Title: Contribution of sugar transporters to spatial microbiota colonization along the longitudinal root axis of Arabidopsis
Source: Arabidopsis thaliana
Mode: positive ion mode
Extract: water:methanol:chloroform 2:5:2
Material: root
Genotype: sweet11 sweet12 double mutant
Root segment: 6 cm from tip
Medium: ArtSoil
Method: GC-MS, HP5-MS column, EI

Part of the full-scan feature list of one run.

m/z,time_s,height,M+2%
169.0,1297,1.7e3,-
243.0,1297,1.6e3,-
136.0,1297,1.3e3,-
197.1,1297,4.6e3,19
231.0,1297,1.8e3,-
203.0,1297,1.7e3,-
259.0,1297,1.7e3,17
218.1,1297,5.7e3,-
219.0,1297,2.6e3,-
319.1,1297,2.5e3,19
230.0,1297,1.8e3,-
233.0,1297,1.6e3,-
293.1,1297,1.5e3,-
129.0,1297,6.1e3,-
305.1,1297,3.1e3,-
271.0,1297,1.3e3,-
318.1,1298,3.5e3,-
289.1,1298,2.9e3,-
433.2,1298,2.8e3,-
145.0,1307,1.2e3,-
97.0,1307,2.7e3,-
221.0,1310,4.5e3,-
295.0,1310,2.2e3,-
369.0,1310,1.3e3,-
222.0,1310,1.3e3,-
165.1,1312,1.5e3,-
151.0,1316,1.2e3,-
103.0,1317,9.2e3,-
235.0,1317,3.0e3,-
203.0,1317,2.5e3,-
89.0,1317,2.2e3,-
293.0,1317,2.2e3,-
155.0,1317,2.1e3,-
165.0,1317,1.9e3,-
161.0,1317,1.8e3,-
233.0,1317,1.6e3,-
333.0,1317,1.2e3,-
218.1,1317,7.9e3,-
450.2,1317,6.5e3,26
117.0,1317,4.9e3,-
309.1,1317,4.5e3,-
219.0,1317,4.1e3,-
319.1,1317,3.5e3,22
189.0,1317,3.3e3,-
229.1,1317,3.0e3,-
157.0,1317,2.7e3,-
231.0,1317,2.5e3,-
294.0,1317,2.4e3,-
143.0,1317,2.1e3,-
236.1,1317,1.8e3,-
310.1,1317,1.7e3,-
104.0,1317,1.5e3,-
237.0,1317,1.5e3,-
252.0,1317,1.3e3,-
241.0,1317,1.3e3,-
259.0,1317,1.3e3,-
232.0,1317,2.8e3,-
101.0,1317,1.6e3,-
116.0,1319,1.7e3,-
319.1,1320,3.0e3,-
293.1,1320,2.3e3,-
291.0,1320,1.5e3,-
306.1,1320,1.4e3,-
320.1,1320,1.4e3,-
230.1,1320,3.8e3,-
305.1,1320,3.8e3,-
318.1,1320,3.4e3,-
433.2,1320,2.8e3,-
434.2,1320,1.6e3,-
111.0,1321,1.9e3,-
398.9,1322,1.2e3,-
165.9,1324,1.3e3,-
280.1,1324,3.8e3,-
193.9,1324,1.5e3,-
487.0,1324,1.5e3,-
344.0,1325,2.1e3,-
372.1,1325,1.4e3,-
342.0,1325,8.7e3,-
206.0,1325,4.9e3,-
414.0,1325,1.2e3,-
279.1,1325,5.5e3,-
417.0,1325,2.9e3,-
353.1,1325,2.5e3,-
156.2,1325,1.8e3,-
225.0,1325,1.2e3,-
343.0,1325,7.0e3,-
371.1,1326,4.6e3,-
443.1,1326,1.5e3,-
224.0,1326,2.6e3,-
126.0,1327,1.9e3,-
156.7,1328,1.5e3,-
285.0,1328,1.5e3,-
268.0,1329,4.3e3,-
354.2,1329,4.4e3,-
145.0,1329,3.5e3,-
489.1,1329,2.9e3,-
266.0,1329,2.4e3,-
340.0,1329,1.8e3,-
150.0,1329,1.6e3,-
415.0,1329,9.0e3,-
265.0,1329,7.3e3,-
325.0,1329,5.4e3,-
339.0,1329,4.2e3,-
399.0,1329,3.8e3,-
359.0,1329,2.3e3,-
250.9,1329,2.3e3,-
458.9,1329,1.9e3,-
535.0,1329,1.5e3,-
477.0,1329,1.4e3,-
151.0,1329,1.4e3,-
579.1,1329,1.2e3,25
450.2,1329,1.2e3,-
418.0,1329,1.2e3,-
322.9,1329,1.2e3,-
403.0,1329,3.3e3,-
475.0,1329,2.9e3,-
460.9,1329,2.6e3,-
413.0,1329,2.4e3,-
87.0,1329,1.8e3,-
578.2,1329,1.7e3,-
235.0,1329,1.6e3,-
82.1,1329,1.3e3,-
577.2,1329,2.5e3,-
384.9,1329,1.5e3,-
270.0,1329,1.3e3,-
95.0,1330,2.2e3,-
125.0,1330,1.9e3,-
158.0,1330,1.7e3,-
103.0,1331,5.9e3,-
271.1,1331,4.7e3,-
189.0,1331,3.1e3,-
157.0,1331,2.6e3,-
231.0,1331,2.3e3,-
332.0,1331,1.9e3,-
183.1,1331,1.4e3,-
218.1,1331,5.2e3,-
319.1,1331,2.8e3,-
257.0,1331,1.9e3,-
229.0,1331,1.8e3,-
109.0,1331,1.7e3,-
272.0,1331,1.6e3,-
259.0,1331,1.5e3,-
220.1,1331,1.4e3,-
244.0,1331,1.4e3,-
169.0,1331,7.2e3,13
129.0,1331,5.8e3,-
243.1,1331,4.4e3,-
230.1,1331,2.8e3,-
245.0,1331,1.7e3,-
181.0,1331,1.3e3,-
247.0,1331,1.2e3,-
315.0,1331,4.6e3,17
299.0,1331,2.7e3,-
232.0,1331,1.7e3,-
258.0,1331,1.7e3,-
211.0,1331,1.6e3,-
305.1,1331,1.5e3,-
113.0,1331,1.6e3,-
236.0,1331,1.2e3,-
97.0,1334,3.7e3,-
111.0,1335,2.0e3,-
165.0,1338,2.5e3,-
467.4,1339,1.4e3,-
183.1,1343,1.2e3,-
315.0,1344,2.3e3,-
121.0,1344,1.4e3,-
316.0,1344,1.2e3,-
378.1,1345,1.3e3,-
450.1,1345,1.2e3,-
285.1,1349,1.2e3,-
369.1,1353,1.6e3,-
295.1,1353,2.1e3,-
222.0,1353,1.4e3,-
93.0,1356,1.3e3,-
361.1,1359,1.5e3,-
206.0,1359,1.3e3,-
119.0,1360,6.1e3,-
134.0,1360,4.1e3,-
190.0,1360,1.3e3,-
169.0,1365,2.6e3,-
243.0,1365,2.3e3,-
264.0,1365,2.2e3,-
271.1,1365,2.1e3,-
361.2,1365,5.3e3,-
362.1,1365,2.3e3,-
157.0,1365,1.6e3,-
156.0,1366,2.8e3,-
130.0,1366,3.7e3,-
155.0,1366,2.2e3,-
299.0,1371,2.1e3,-
232.0,1371,1.8e3,-
97.0,1372,3.4e3,-
145.0,1372,2.1e3,-
279.0,1372,2.7e3,-
399.0,1372,2.0e3,-
280.0,1372,1.6e3,-
460.9,1372,1.5e3,-
359.0,1372,1.4e3,-
431.1,1373,8.9e3,14
369.1,1373,8.6e3,23
267.0,1373,7.9e3,-
343.0,1373,4.5e3,-
401.0,1373,4.2e3,-
505.1,1373,3.9e3,19
325.0,1373,3.0e3,-
205.0,1373,2.9e3,-
339.0,1373,2.5e3,-
125.0,1373,1.6e3,-
413.0,1373,1.3e3,-
415.0,1373,4.4e3,-
403.0,1373,2.1e3,-
417.0,1373,1.5e3,-
489.0,1373,1.4e3,-
285.0,1373,1.2e3,-
577.1,1373,1.2e3,-
157.9,1382,1.2e3,-
482.3,1389,1.2e3,-
97.0,1391,2.5e3,-
298.1,1392,1.5e3,-
297.1,1392,4.5e3,-
232.0,1393,3.8e3,-
111.1,1394,1.5e3,-
121.0,1399,3.4e3,-
162.0,1399,1.4e3,-
95.1,1399,4.2e3,-
161.0,1399,2.8e3,-
143.0,1399,2.6e3,-
157.9,1399,1.6e3,-
215.1,1399,1.3e3,-
343.2,1399,7.9e3,13
382.4,1399,7.0e3,10
367.3,1399,3.2e3,-
107.0,1399,2.8e3,-
109.1,1399,2.4e3,-
120.0,1399,2.2e3,-
261.2,1399,1.9e3,-
123.0,1399,1.9e3,-
146.0,1399,1.8e3,-
203.0,1399,1.7e3,-
175.0,1399,1.4e3,-
105.9,1399,1.4e3,-
406.0,1399,1.2e3,-
472.4,1400,3.2e3,19
145.0,1400,3.0e3,-
93.0,1400,2.3e3,-
233.1,1400,2.1e3,-
160.0,1400,1.9e3,-
213.1,1400,1.8e3,-
229.1,1400,1.2e3,-
130.0,1400,2.2e3,-
259.1,1400,2.0e3,-
173.0,1400,1.6e3,-
159.0,1400,3.2e3,-
189.0,1400,2.2e3,-
169.0,1400,1.9e3,-
157.0,1400,1.7e3,-
257.1,1400,5.5e3,-
232.1,1400,4.7e3,-
243.0,1400,2.3e3,-
271.0,1400,1.9e3,-
258.1,1400,5.3e3,-
204.0,1400,3.0e3,-
362.1,1400,1.3e3,-
361.1,1401,2.8e3,-
295.0,1403,1.6e3,-
155.9,1403,1.9e3,-
297.0,1404,1.2e3,-
239.1,1405,2.3e3,-
123.0,1411,2.1e3,-
229.1,1411,1.4e3,-
139.1,1411,3.2e3,-
157.0,1411,2.7e3,-
225.0,1411,1.4e3,-
95.1,1411,4.4e3,-
105.0,1411,4.2e3,-
93.0,1411,3.9e3,-
130.1,1411,2.5e3,-
155.0,1411,1.7e3,-
132.0,1411,1.7e3,-
146.1,1411,1.6e3,-
137.0,1411,1.5e3,-
243.1,1411,1.5e3,-
118.0,1411,1.2e3,-
119.0,1411,6.1e3,-
107.0,1411,3.8e3,-
109.0,1411,3.3e3,-
121.1,1411,3.2e3,-
143.0,1411,3.2e3,-
213.1,1411,3.2e3,-
67.0,1411,3.1e3,-
351.3,1411,2.9e3,-
379.3,1411,2.8e3,-
173.1,1411,2.4e3,-
211.0,1411,2.0e3,-
120.0,1411,2.0e3,-
185.0,1411,1.8e3,-
187.0,1411,1.5e3,-
228.1,1411,1.5e3,-
108.0,1411,1.5e3,-
352.2,1411,1.4e3,-
372.2,1411,1.4e3,-
241.1,1411,1.3e3,-
162.0,1411,1.2e3,-
394.4,1411,8.0e3,9
81.0,1411,6.4e3,-
159.1,1411,5.2e3,-
145.1,1411,4.5e3,-
161.0,1411,2.9e3,-
215.1,1411,2.6e3,-
271.1,1411,2.3e3,-
84.0,1411,2.1e3,-
199.1,1411,1.7e3,-
106.0,1411,1.5e3,-
175.0,1411,1.5e3,-
110.0,1411,1.2e3,-
484.4,1411,7.8e3,12
354.3,1411,2.3e3,-
158.0,1411,2.2e3,-
160.1,1411,1.7e3,-
344.0,1411,1.6e3,-
227.1,1411,1.5e3,-
171.0,1411,1.3e3,-
363.1,1420,1.6e3,-
245.1,1420,1.3e3,-
319.1,1420,1.6e3,-
232.0,1420,4.1e3,-
271.1,1420,3.1e3,22
219.0,1420,2.3e3,-
233.0,1420,1.7e3,-
306.0,1420,1.5e3,-
321.1,1420,7.8e3,-
361.2,1420,7.7e3,-
305.1,1420,2.4e3,-
452.2,1420,2.1e3,-
320.1,1420,1.5e3,-
231.0,1420,1.3e3,-
450.2,1421,7.5e3,-
129.0,1421,5.3e3,-
218.1,1421,4.7e3,-
169.0,1421,4.0e3,-
243.1,1421,2.6e3,-
269.9,1421,1.2e3,-
451.2,1421,3.6e3,-
334.1,1421,1.2e3,-
262.0,1421,1.4e3,-
504.1,1422,4.2e3,-
398.9,1422,1.4e3,-
417.0,1422,1.4e3,-
87.0,1422,1.3e3,-
415.0,1422,3.6e3,-
205.0,1422,3.3e3,-
505.1,1422,2.7e3,23
324.9,1422,2.7e3,-
145.0,1422,1.9e3,-
431.1,1422,5.7e3,17
369.1,1422,5.4e3,-
279.0,1422,2.0e3,-
339.0,1422,1.9e3,-
284.0,1422,1.7e3,-
280.0,1422,1.4e3,-
224.0,1422,1.3e3,-
503.1,1422,6.8e3,-
401.0,1422,3.2e3,-
371.1,1422,1.8e3,29
111.1,1427,1.3e3,-
84.0,1435,1.5e3,-
72.1,1435,1.3e3,-
189.1,1435,5.2e3,-
199.1,1435,4.7e3,-
197.1,1435,3.6e3,-
245.2,1435,3.5e3,-
231.1,1435,2.8e3,-
128.0,1435,2.3e3,-
89.0,1435,2.1e3,-
142.0,1435,2.1e3,-
80.0,1435,2.0e3,-
183.1,1435,2.0e3,-
124.0,1435,1.4e3,-
154.0,1435,1.3e3,-
242.1,1435,1.2e3,-
91.1,1435,9.4e3,-
97.1,1435,8.9e3,-
203.1,1435,7.3e3,-
155.0,1435,6.5e3,-
137.1,1435,5.3e3,-
201.1,1435,4.7e3,-
165.0,1435,4.4e3,-
144.0,1435,4.4e3,-
185.1,1435,4.4e3,-
108.1,1435,4.3e3,-
158.1,1435,4.0e3,-
261.2,1435,3.6e3,-
229.1,1435,3.3e3,-
156.0,1435,3.1e3,-
169.1,1435,2.7e3,-
118.0,1435,2.6e3,-
368.3,1435,2.6e3,-
172.1,1435,2.2e3,-
216.1,1435,2.2e3,-
200.1,1435,2.0e3,-
